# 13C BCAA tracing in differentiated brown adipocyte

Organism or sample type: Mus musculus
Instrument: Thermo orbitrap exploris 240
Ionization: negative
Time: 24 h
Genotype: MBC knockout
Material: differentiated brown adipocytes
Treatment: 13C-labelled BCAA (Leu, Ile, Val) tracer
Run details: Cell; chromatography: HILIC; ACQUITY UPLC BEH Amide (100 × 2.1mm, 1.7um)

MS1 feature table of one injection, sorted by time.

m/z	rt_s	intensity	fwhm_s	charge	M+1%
173.957	594	6.3e5	34	-	-
233.924	594	1.8e5	64	1	15
234.921	594	1.1e5	75	-	-
156.991	594	9.5e4	53	-	-
281.151	594	7.5e4	37	-	-
310.902	595	5.2e5	64	-	-
184.028	595	7.7e4	88	-	-
174.955	595	4.2e5	3	-	-
286.912	595	4.2e5	65	-	-
292.892	596	2.0e5	62	-	-
250.982	596	1.1e5	76	-	-
311.902	596	1.0e5	62	-	-
332.860	596	7.8e4	58	-	-
330.862	596	7.2e4	60	-	-
304.928	596	7.1e4	62	-	-
235.182	597	2.8e5	11	1	17
254.882	597	2.5e5	53	-	-
252.884	597	2.4e5	64	-	-
210.932	598	5.9e5	60	-	-
152.065	598	2.6e5	78	-	-
254.961	598	2.4e5	60	-	-
209.934	598	1.6e5	18	1	16
191.020	599	6.8e5	12	-	-
370.868	599	9.6e4	62	1	32
196.994	600	4.8e5	27	-	-
162.956	600	1.6e5	5	-	-
193.026	600	9.3e4	11	1	23
252.924	600	1.3e5	15	-	-
96.960	600	8.2e4	23	-	-
336.964	600	8.1e4	72	-	-
413.879	600	6.6e4	15	-	-
99.006	601	2.1e5	73	-	-
474.843	601	2.0e5	15	1	36
396.865	601	1.3e5	19	1	29
179.038	602	2.6e5	14	-	-
414.875	602	2.2e5	16	1	27
394.974	602	2.0e5	16	1	9
88.988	602	1.3e5	16	-	-
184.938	602	1.1e5	89	-	-
348.934	602	1.0e5	17	1	26
418.901	607	2.3e5	26	-	-
340.924	607	2.0e5	27	-	-
181.009	607	1.2e5	19	-	-
338.895	608	1.4e5	26	1	17
360.934	608	9.6e4	29	1	25
337.898	609	2.3e5	27	-	-
335.902	610	2.7e5	27	-	-
417.905	610	7.4e4	33	-	-
336.899	611	9.8e5	28	-	-
275.935	619	1.7e5	35	-	-
404.941	620	8.1e4	27	-	-
439.876	620	7.0e4	26	-	-
276.932	620	6.8e5	35	-	-
146.966	620	4.3e5	8	-	-
258.921	620	3.2e5	40	-	-
440.872	620	1.3e5	27	-	-
277.931	621	1.2e5	33	-	-
379.909	623	1.3e5	24	-	-
278.928	623	7.5e4	34	-	-
380.905	624	2.3e5	27	1	26
241.001	624	1.2e5	31	-	-
343.898	625	1.1e5	21	1	19
146.966	627	7.7e5	7	-	-
212.075	627	8.4e4	29	-	-
135.945	628	8.9e5	4	-	-
91.040	628	8.9e5	3	-	-
119.017	628	8.2e5	4	-	-
116.929	628	8.0e5	4	-	-
95.980	628	3.5e5	3	-	-
303.997	628	3.3e5	11	1	9
356.941	628	2.8e5	10	-	-
338.930	628	2.2e5	12	-	-
96.970	628	1.6e5	3	-	-
383.934	628	1.6e5	8	1	23
198.954	628	1.4e5	42	-	-
279.961	628	1.2e5	14	-	-
341.924	628	9.0e4	17	-	-
382.937	628	7.9e4	11	-	-
339.927	629	9.2e5	12	-	-
96.977	629	3.2e5	3	-	-
330.919	629	1.5e5	42	1	27
303.001	629	8.4e4	10	-	-
461.912	629	7.0e4	7	1	27
407.970	630	7.1e4	9	-	-
71.014	630	1.2e5	30	-	-
257.925	630	9.1e4	36	-	-
300.968	631	3.8e5	39	-	-
299.972	631	9.8e4	38	-	-
194.940	632	7.7e4	6	-	-
222.991	632	7.4e4	28	-	-
179.038	633	3.3e5	27	-	-
76.970	634	1.0e6	3	-	-
156.999	634	1.1e5	10	-	-
193.054	635	8.9e4	33	-	-
154.947	636	4.8e5	12	-	-
174.955	636	2.6e5	16	-	-
132.996	636	9.6e4	54	-	-
179.038	637	3.1e5	11	-	-
159.009	637	1.3e5	10	-	-
76.970	638	1.0e6	6	-	-
